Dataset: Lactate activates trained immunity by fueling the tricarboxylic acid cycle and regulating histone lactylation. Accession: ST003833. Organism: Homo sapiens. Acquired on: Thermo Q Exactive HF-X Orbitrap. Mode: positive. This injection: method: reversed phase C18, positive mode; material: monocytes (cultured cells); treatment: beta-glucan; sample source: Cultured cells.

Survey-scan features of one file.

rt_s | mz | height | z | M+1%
528 | 1023.7626 | 1.8e4 | 1 | 65
528 | 1026.7599 | 1.6e4 | - | -
528 | 1017.9348 | 1.6e4 | - | -
528 | 1024.9379 | 1.5e4 | - | -
528 | 953.9372 | 1.4e4 | - | -
528 | 1034.7641 | 1.2e4 | - | -
528 | 1026.4042 | 1.2e4 | - | -
528 | 848.6160 | 7.5e3 | - | -
528 | 891.1453 | 7.0e3 | - | -
528 | 1023.2921 | 8.8e4 | - | -
528 | 1022.9976 | 2.8e4 | - | -
528 | 1016.1126 | 2.7e4 | - | -
528 | 1016.7597 | 2.3e4 | - | -
528 | 1024.6440 | 2.1e4 | 1 | 71
528 | 966.7749 | 2.0e4 | - | -
528 | 1025.4677 | 2.0e4 | - | -
528 | 1009.6381 | 1.9e4 | - | -
528 | 1022.2324 | 1.2e4 | - | -
528 | 915.6300 | 1.0e4 | - | -
528 | 952.1017 | 1.0e4 | - | -
528 | 1022.5820 | 9.7e3 | - | -
528 | 959.8279 | 9.1e3 | - | -
528 | 1026.2335 | 8.5e3 | - | -
528 | 960.2708 | 1.1e4 | - | -
528 | 1020.4634 | 1.1e4 | - | -
528 | 1012.1086 | 1.0e4 | - | -
528 | 1026.5246 | 7.2e3 | - | -
529 | 1015.8184 | 8.3e4 | - | -
529 | 966.4425 | 3.3e4 | - | -
529 | 1025.1153 | 2.0e4 | - | -
529 | 1009.5198 | 1.8e4 | 1 | 46
529 | 1013.1089 | 1.5e4 | - | -
529 | 1018.5231 | 1.3e4 | 1 | 89
529 | 1013.2857 | 1.3e4 | - | -
529 | 750.4303 | 1.1e4 | - | -
529 | 1012.5827 | 9.9e3 | - | -
529 | 1013.5208 | 8.3e3 | - | -
529 | 1023.3509 | 9.4e4 | - | -
529 | 1015.9362 | 6.0e4 | - | -
529 | 653.4137 | 4.1e4 | 1 | 36
529 | 1008.2269 | 3.8e4 | - | -
529 | 659.2805 | 3.4e4 | 1 | 34
529 | 1024.9999 | 2.6e4 | - | -
529 | 1017.1111 | 2.5e4 | 1 | 44
529 | 1008.4626 | 2.4e4 | 1 | 65
529 | 1048.5728 | 2.1e4 | - | -
529 | 915.7364 | 1.8e4 | - | -
529 | 1049.8285 | 1.8e4 | - | -
529 | 1023.9981 | 1.6e4 | - | -
529 | 1010.0528 | 1.6e4 | - | -
529 | 1025.9386 | 1.4e4 | - | -
529 | 1033.0594 | 1.4e4 | - | -
529 | 1013.0476 | 1.4e4 | 1 | 75
529 | 1026.9951 | 1.4e4 | - | -
529 | 950.5375 | 1.4e4 | - | -
529 | 1012.3445 | 1.3e4 | - | -
529 | 1014.9326 | 1.3e4 | - | -
529 | 1020.8780 | 1.3e4 | - | -
529 | 1009.0533 | 1.3e4 | - | -
529 | 908.8892 | 1.3e4 | - | -
529 | 966.1660 | 1.2e4 | - | -
529 | 1035.0617 | 1.2e4 | - | -
529 | 1019.2284 | 1.2e4 | - | -
529 | 839.2604 | 1.1e4 | - | -
529 | 1019.4037 | 1.1e4 | 1 | 82
529 | 970.7461 | 1.1e4 | - | -
529 | 1033.7662 | 1.1e4 | - | -
529 | 960.5492 | 1.1e4 | - | -
529 | 814.5355 | 1.1e4 | - | -
529 | 675.3943 | 9.9e3 | - | -
529 | 1020.9344 | 9.8e3 | - | -
529 | 1009.1103 | 8.8e3 | - | -
529 | 839.8622 | 8.2e3 | - | -
530 | 677.4379 | 3.0e4 | - | -
530 | 1016.9936 | 2.0e4 | - | -
530 | 1016.8759 | 1.9e4 | - | -
530 | 1017.8171 | 1.5e4 | - | -
530 | 1019.5827 | 1.5e4 | - | -
530 | 1016.4054 | 1.4e4 | 1 | 66
530 | 846.4347 | 1.4e4 | - | -
530 | 1022.2888 | 1.1e4 | - | -
530 | 1012.8726 | 9.6e3 | - | -
530 | 1009.4020 | 8.8e3 | - | -
530 | 1010.9329 | 1.1e4 | - | -
531 | 674.3292 | 2.4e4 | 1 | 35
531 | 1032.7648 | 2.3e4 | - | -
531 | 1016.9352 | 2.1e4 | - | -
531 | 1009.5796 | 2.0e4 | - | -
531 | 1042.2983 | 1.9e4 | - | -
531 | 839.4613 | 1.1e4 | - | -
531 | 1011.3462 | 1.1e4 | - | -
531 | 692.5301 | 1.0e4 | - | -
531 | 891.3144 | 9.5e3 | - | -
531 | 966.4978 | 6.2e4 | 1 | 27
531 | 645.3841 | 3.5e4 | 1 | 33
531 | 1016.7006 | 2.6e4 | - | -
531 | 1014.6986 | 1.8e4 | - | -
531 | 667.4294 | 1.7e4 | - | -
531 | 1035.0007 | 1.5e4 | - | -
531 | 672.3144 | 1.5e4 | - | -
531 | 1032.5905 | 1.5e4 | - | -
531 | 1017.1707 | 1.5e4 | - | -
531 | 962.7624 | 1.4e4 | - | -
531 | 699.3721 | 9.5e3 | - | -
531 | 952.7144 | 9.3e3 | - | -
532 | 1023.0565 | 4.8e4 | - | -
532 | 1008.3437 | 3.2e4 | - | -
532 | 1024.2353 | 2.6e4 | - | -
532 | 1024.8204 | 1.5e4 | 1 | 58
532 | 961.7575 | 1.1e4 | - | -
532 | 1017.9924 | 1.1e4 | - | -
532 | 1019.0533 | 1.1e4 | - | -
532 | 1010.1079 | 1.1e4 | - | -
532 | 665.0676 | 9.9e3 | 3 | 131
532 | 842.6602 | 8.9e3 | - | -
532 | 1023.5875 | 4.1e4 | - | -
532 | 1049.0759 | 3.7e4 | - | -
532 | 959.5505 | 2.9e4 | - | -
532 | 741.4200 | 2.2e4 | 1 | 56
532 | 962.0094 | 2.1e4 | - | -
532 | 1032.9421 | 1.7e4 | - | -
532 | 959.0141 | 1.5e4 | - | -
532 | 643.2873 | 1.3e4 | - | -
532 | 1017.4629 | 9.9e3 | - | -
532 | 670.3354 | 9.7e3 | - | -
532 | 674.3044 | 8.3e3 | - | -
532 | 762.4152 | 7.6e3 | - | -
532 | 953.2683 | 1.6e5 | - | -
532 | 957.2670 | 7.1e4 | 1 | 68
532 | 1025.3497 | 3.2e4 | - | -
532 | 1049.5774 | 2.3e4 | - | -
532 | 1025.5824 | 1.9e4 | - | -
532 | 966.7479 | 1.7e4 | 2 | 74
532 | 970.4952 | 1.7e4 | - | -
532 | 1022.5851 | 1.5e4 | - | -
532 | 959.6606 | 1.5e4 | - | -
532 | 1026.4667 | 1.4e4 | - | -
532 | 1033.1778 | 1.2e4 | - | -
532 | 1015.3437 | 1.2e4 | - | -
532 | 1027.5262 | 1.1e4 | - | -
532 | 1018.3437 | 9.5e3 | - | -
532 | 1028.7621 | 8.6e3 | - | -
532 | 931.5151 | 7.8e3 | - | -
533 | 956.7660 | 1.2e5 | 1 | 20
533 | 986.5875 | 2.6e4 | 1 | 65
533 | 669.3798 | 2.3e4 | - | -
533 | 668.3822 | 1.6e4 | - | -
533 | 1019.9354 | 1.6e4 | - | -
533 | 1011.5216 | 1.1e4 | - | -
533 | 691.2935 | 1.0e4 | - | -
533 | 694.3323 | 9.7e3 | - | -
533 | 952.2667 | 1.4e5 | - | -
533 | 956.5155 | 1.2e5 | 2 | 79
533 | 649.3974 | 8.5e4 | 1 | 49
533 | 647.3975 | 5.9e4 | 1 | 41
533 | 659.4245 | 4.3e4 | 1 | 39
533 | 646.4002 | 3.8e4 | - | -
533 | 671.3797 | 3.6e4 | 1 | 46
533 | 966.5547 | 3.3e4 | - | -
533 | 932.5275 | 2.8e4 | - | -
533 | 647.3815 | 2.7e4 | 1 | 51
533 | 1025.4090 | 2.4e4 | - | -
533 | 934.5429 | 2.3e4 | 1 | 65
533 | 693.4443 | 2.3e4 | 1 | 54
533 | 966.9964 | 2.1e4 | - | -
533 | 1032.6490 | 2.0e4 | - | -
533 | 1009.6984 | 2.0e4 | 1 | 64
533 | 718.5595 | 1.7e4 | - | -
533 | 1021.6414 | 1.7e4 | - | -
533 | 959.7161 | 1.6e4 | - | -
533 | 1014.8161 | 1.5e4 | - | -
533 | 868.4971 | 1.4e4 | - | -
533 | 685.4418 | 1.2e4 | - | -
533 | 1018.9916 | 1.2e4 | - | -
533 | 773.3994 | 1.2e4 | - | -
533 | 970.2457 | 1.1e4 | - | -
533 | 1020.1710 | 1.1e4 | - | -
533 | 1013.2869 | 1.0e4 | - | -
533 | 965.6067 | 1.0e4 | - | -
533 | 761.6980 | 9.1e3 | - | -
533 | 1020.8174 | 8.1e3 | - | -
534 | 1048.8248 | 3.2e4 | 2 | 117
534 | 1024.4096 | 2.1e4 | - | -
534 | 1002.0471 | 1.6e4 | - | -
534 | 1017.6416 | 1.5e4 | - | -
534 | 683.4251 | 1.3e4 | - | -
534 | 839.6610 | 1.3e4 | - | -
534 | 1041.5358 | 1.1e4 | - | -
534 | 1013.1661 | 1.1e4 | - | -
534 | 1021.7616 | 9.5e3 | - | -
534 | 966.8879 | 9.0e3 | - | -
535 | 956.2650 | 5.0e4 | - | -
535 | 1017.1692 | 2.3e4 | - | -
535 | 970.9952 | 1.3e4 | 2 | 119
535 | 950.5369 | 9.9e3 | - | -
535 | 1015.4063 | 2.2e4 | - | -
535 | 661.4439 | 1.2e4 | - | -
535 | 1022.5259 | 1.2e4 | - | -
535 | 649.4184 | 1.2e4 | - | -
535 | 1012.5215 | 1.2e4 | - | -
